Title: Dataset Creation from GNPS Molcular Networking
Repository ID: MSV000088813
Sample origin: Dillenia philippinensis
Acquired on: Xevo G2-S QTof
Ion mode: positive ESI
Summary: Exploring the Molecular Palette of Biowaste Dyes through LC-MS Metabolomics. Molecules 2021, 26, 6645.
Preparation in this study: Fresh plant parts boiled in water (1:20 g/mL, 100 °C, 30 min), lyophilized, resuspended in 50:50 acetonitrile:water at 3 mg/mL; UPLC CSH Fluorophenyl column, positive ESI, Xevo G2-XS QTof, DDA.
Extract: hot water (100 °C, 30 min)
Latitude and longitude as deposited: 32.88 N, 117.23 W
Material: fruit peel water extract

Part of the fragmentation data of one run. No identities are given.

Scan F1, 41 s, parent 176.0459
Major (above 50% of base peak): 70.062 113.067 159.074 | Minor (below 15%): 114.053 115.084 116.067 160.077

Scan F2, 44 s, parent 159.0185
Major (above 50% of base peak): 70.062 113.069 | Moderate (15-50%): 114.053 | Minor (below 15%): 86.059 115.086

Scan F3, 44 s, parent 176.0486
Major (above 50% of base peak): 70.062 113.069 159.074 | Moderate (15-50%): 112.075 | Minor (below 15%): 114.053 115.086 116.067 160.077

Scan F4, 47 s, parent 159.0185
Major (above 50% of base peak): 70.063 113.069 | Moderate (15-50%): 114.053 | Minor (below 15%): 86.059 115.091

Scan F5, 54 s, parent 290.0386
Major (above 50% of base peak): 200.042 | Moderate (15-50%): 191.038 | Minor (below 15%): 146.019 155.025 161.028 170.033 182.035 201.044

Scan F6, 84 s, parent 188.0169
Major (above 50% of base peak): 146.059 | Moderate (15-50%): 118.064 | Minor (below 15%): 144.080 147.060 170.059

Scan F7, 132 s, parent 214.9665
Major (above 50% of base peak): 139.967 172.988 | Moderate (15-50%): 77.998 82.015 99.999 100.971 116.078 117.938 126.968 128.995 136.001 136.936 141.959 144.085 145.020 154.969 156.955 158.994 159.981 164.002 171.962 180.977 182.093 190.993 197.000 197.989 198.987 200.094

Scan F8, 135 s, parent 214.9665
Major (above 50% of base peak): 172.983 | Moderate (15-50%): 70.065 84.965 96.962 110.980 115.973 117.989 121.006 126.974 128.991 136.941 139.967 140.978 141.956 143.014 144.963 154.992 156.967 157.920 158.064 169.963 171.005 173.983 174.972 180.999 190.987 196.997 198.984

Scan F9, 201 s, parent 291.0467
Major (above 50% of base peak): 139.036 | Moderate (15-50%): 123.042 | Minor (below 15%): 140.042 147.045 165.054 207.065

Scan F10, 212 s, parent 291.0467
Major (above 50% of base peak): 139.036 | Moderate (15-50%): 123.042 | Minor (below 15%): 124.045 140.042 147.045 165.054 207.065

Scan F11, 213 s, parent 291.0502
Major (above 50% of base peak): 139.036 | Moderate (15-50%): 123.042 | Minor (below 15%): 140.042 147.045 165.054 207.068

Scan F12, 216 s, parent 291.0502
Major (above 50% of base peak): 139.036 | Moderate (15-50%): 123.042 | Minor (below 15%): 124.050 140.042 147.045 165.054 207.065

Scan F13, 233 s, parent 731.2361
Major (above 50% of base peak): 289.073 427.100 443.095 | Moderate (15-50%): 247.060 409.091 579.109 | Minor (below 15%): 123.042 127.039 248.061 271.057 273.079 290.068 301.067 410.093 411.104 428.103 444.095 561.141 563.125 580.124 605.121

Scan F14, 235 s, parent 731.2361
Major (above 50% of base peak): 289.069 427.104 443.095 | Moderate (15-50%): 247.060 273.079 409.091 579.119 | Minor (below 15%): 123.044 127.039 271.061 290.075 301.067 410.101 428.107 444.095 561.146 563.120 580.124 605.141

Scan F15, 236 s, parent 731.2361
Major (above 50% of base peak): 289.069 427.100 443.100 | Moderate (15-50%): 247.060 409.091 579.119 | Minor (below 15%): 123.042 127.039 271.061 273.076 290.075 301.067 410.097 428.103 444.104 561.136 563.120 580.114 605.131

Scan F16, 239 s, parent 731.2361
Major (above 50% of base peak): 289.069 427.100 443.095 | Moderate (15-50%): 247.060 409.091 579.114 | Minor (below 15%): 123.044 127.039 271.061 273.076 290.075 301.071 410.101 428.103 444.104 561.136 563.120 580.114 605.131

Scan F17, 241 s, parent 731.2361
Major (above 50% of base peak): 289.073 427.104 443.095 | Moderate (15-50%): 247.060 273.079 409.091 579.109 | Minor (below 15%): 123.042 127.041 139.041 151.041 248.064 271.064 287.062 290.075 301.075 410.089 428.111 435.112 444.095 455.093 560.128 561.136 563.115 580.114 605.131

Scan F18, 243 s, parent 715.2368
Major (above 50% of base peak): 427.104 | Moderate (15-50%): 247.060 289.073 409.095 | Minor (below 15%): 123.042 127.039 139.041 151.036 163.039 248.064 271.068 273.079 275.057 290.075 301.078 410.097 428.107 439.108 547.125 561.141 563.115 564.126

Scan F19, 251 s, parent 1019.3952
Major (above 50% of base peak): 731.164 | Moderate (15-50%): 577.131 732.160 | Minor (below 15%): 289.069 535.122 578.134 730.157 733.163

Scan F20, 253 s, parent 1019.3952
Major (above 50% of base peak): 731.164 | Moderate (15-50%): 577.131 732.171 | Minor (below 15%): 247.057 289.073 535.113 578.144 730.179 733.168

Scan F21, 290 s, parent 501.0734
Major (above 50% of base peak): 325.032 | Minor (below 15%): 326.036

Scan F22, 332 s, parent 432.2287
Major (above 50% of base peak): 105.068 387.182 | Moderate (15-50%): 267.121 | Minor (below 15%): 106.075 121.064 127.041 129.056 147.070 268.125 281.103 388.185

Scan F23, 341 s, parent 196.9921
Major (above 50% of base peak): 123.042 151.036 | Moderate (15-50%): 105.033 133.025 | Minor (below 15%): 67.055 77.036 79.053 95.047 96.962 103.999 109.027 124.050 125.022 152.044

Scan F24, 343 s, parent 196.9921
Major (above 50% of base peak): 123.042 151.039 | Moderate (15-50%): 105.033 133.028 | Minor (below 15%): 67.055 68.995 77.038 79.053 81.036 95.049 96.960 104.001 107.047 109.029 113.961 117.938 124.050 125.025 134.033 152.041

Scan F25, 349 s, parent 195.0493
Major (above 50% of base peak): 95.047 167.068 | Moderate (15-50%): 149.056 | Minor (below 15%): 77.036 96.051 121.026 123.078 168.072

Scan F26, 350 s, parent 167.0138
Major (above 50% of base peak): 95.047 | Moderate (15-50%): 84.957 121.026 149.056 | Minor (below 15%): 77.036 96.051

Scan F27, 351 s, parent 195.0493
Major (above 50% of base peak): 95.047 167.068 | Moderate (15-50%): 149.056 | Minor (below 15%): 77.036 121.026 123.078 168.072

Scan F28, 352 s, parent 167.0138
Major (above 50% of base peak): 95.047 | Moderate (15-50%): 84.957 121.026 149.056 | Minor (below 15%): 77.036 96.051 96.960

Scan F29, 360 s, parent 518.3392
Major (above 50% of base peak): 184.073 | Minor (below 15%): 104.106 185.073 500.318

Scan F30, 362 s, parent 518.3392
Major (above 50% of base peak): 184.073 | Moderate (15-50%): 104.106 500.314

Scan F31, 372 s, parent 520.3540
Major (above 50% of base peak): 184.073 | Minor (below 15%): 185.079

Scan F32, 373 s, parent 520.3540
Major (above 50% of base peak): 184.073 | Minor (below 15%): 104.106 502.329

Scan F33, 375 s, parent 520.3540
Major (above 50% of base peak): 184.073 | Moderate (15-50%): 104.106 | Minor (below 15%): 502.325

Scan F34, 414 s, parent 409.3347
Major (above 50% of base peak): 203.179 205.158 | Minor (below 15%): 81.069 95.085 107.089 163.143 175.151 177.163 189.165 191.177 204.187 206.162

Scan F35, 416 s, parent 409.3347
Major (above 50% of base peak): 203.179 205.158 | Minor (below 15%): 81.069 95.085 107.089 109.099 121.100 135.117 147.112 149.134 150.135 163.151 175.145 177.168 178.172 189.162 191.183 204.184 206.168 217.193 219.173 231.179 255.218 327.267 367.200 371.174 381.354 391.360

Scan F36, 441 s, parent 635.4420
Major (above 50% of base peak): 437.343 | Moderate (15-50%): 409.347 438.345 | Minor (below 15%): 163.039 181.048 203.179 207.174 391.340 410.354 411.328 412.333 435.326 455.355

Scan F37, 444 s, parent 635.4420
Major (above 50% of base peak): 437.343 | Moderate (15-50%): 409.347 411.328 435.326 438.345 | Minor (below 15%): 163.036 181.048 189.162 203.179 207.174 249.187 261.185 391.340 407.334 410.354 412.333 427.350 436.334 453.335 455.346

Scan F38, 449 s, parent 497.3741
Major (above 50% of base peak): 455.355 | Moderate (15-50%): 437.343 456.359 | Minor (below 15%): 109.099 409.347 438.345 457.361

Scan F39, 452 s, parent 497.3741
Major (above 50% of base peak): 455.355 | Moderate (15-50%): 437.343 456.355 | Minor (below 15%): 438.345 457.357

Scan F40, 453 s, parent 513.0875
Major (above 50% of base peak): 433.113 | Minor (below 15%): 434.118

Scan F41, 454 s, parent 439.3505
Major (above 50% of base peak): 439.356 | Moderate (15-50%): 393.350 | Minor (below 15%): 81.067 95.083 109.099 123.115 137.132 149.131 151.147 179.178 191.180 201.160 203.179 205.194 215.177 241.194 243.209 245.153 255.208 259.168 260.174 261.185 269.225 287.201 289.219 301.217 315.232 394.357

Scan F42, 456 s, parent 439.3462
Major (above 50% of base peak): 439.352 | Moderate (15-50%): 393.346 | Minor (below 15%): 81.067 95.085 109.102 123.115 137.130 151.142 179.178 191.180 201.166 203.173 204.184 205.194 215.177 217.193 241.194 243.209 245.153 255.208 259.165 260.174 261.178 269.221 287.197 289.212 301.217 394.353

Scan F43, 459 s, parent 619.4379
Major (above 50% of base peak): 437.339 | Moderate (15-50%): 409.343 438.341 | Minor (below 15%): 147.042 165.054 203.176 207.171 410.350 411.324 412.337 455.350

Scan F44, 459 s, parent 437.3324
Major (above 50% of base peak): 437.339 | Minor (below 15%): 95.083 109.102 123.119 137.132 149.129 175.148 177.163 179.178 189.159 191.180 201.163 203.179 204.184 205.194 215.183 217.193 235.169 241.194 243.209 247.166 249.181 259.172 261.191 287.204 289.215 391.327 393.350

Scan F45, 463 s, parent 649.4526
Major (above 50% of base peak): 437.339 | Moderate (15-50%): 177.054 195.064 438.341 | Minor (below 15%): 178.057 189.165 196.068 203.179 207.177 409.343 410.346 411.324 412.329 453.331 455.350

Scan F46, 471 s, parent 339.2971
Major (above 50% of base peak): 303.301 321.313 | Moderate (15-50%): 83.084 85.101 95.085 97.099 125.096 135.117 139.109 149.131 153.125 163.146 167.142 177.163 191.180 304.307 | Minor (below 15%): 81.067 109.097 111.115 121.103 123.115 137.132 181.158 195.172 205.196 209.190 219.212 322.323

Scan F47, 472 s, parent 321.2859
Major (above 50% of base peak): 303.305 | Minor (below 15%): 69.067 81.069 83.082 95.083 97.099 109.097 111.115 121.098 123.115 125.132 135.117 137.132 149.131 151.149 163.146 177.163 191.180 205.196 219.212 233.228 304.307

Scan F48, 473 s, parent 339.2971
Major (above 50% of base peak): 303.305 321.317 | Moderate (15-50%): 83.086 85.101 95.085 97.101 109.102 121.098 125.096 135.117 139.111 149.131 153.125 163.148 167.145 177.163 304.307 | Minor (below 15%): 71.084 81.065 111.118 123.113 143.107 181.156 191.180 195.172 205.196 209.190 322.323

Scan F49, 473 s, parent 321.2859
Major (above 50% of base peak): 303.305 | Moderate (15-50%): 95.083 304.307 | Minor (below 15%): 69.068 71.084 81.069 83.082 85.097 97.099 109.102 111.115 121.098 123.115 125.132 135.117 137.130 149.131 151.147 163.146 165.167 177.163 191.180 205.191 219.215 233.225 247.247

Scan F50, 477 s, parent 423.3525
Major (above 50% of base peak): 137.132 395.369 | Moderate (15-50%): 95.083 109.102 123.115 179.178 215.183 405.354 | Minor (below 15%): 81.069 135.117 138.136 149.134 151.144 163.151 177.163 189.171 191.183 201.166 203.179 205.196 217.193 229.193 243.178 245.224 257.225 271.249 273.228 396.375

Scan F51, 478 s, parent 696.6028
Major (above 50% of base peak): 518.494 680.553 | Moderate (15-50%): 516.478 681.551 | Minor (below 15%): 262.254 504.473 517.488 519.496 534.488 535.487 536.515 657.401
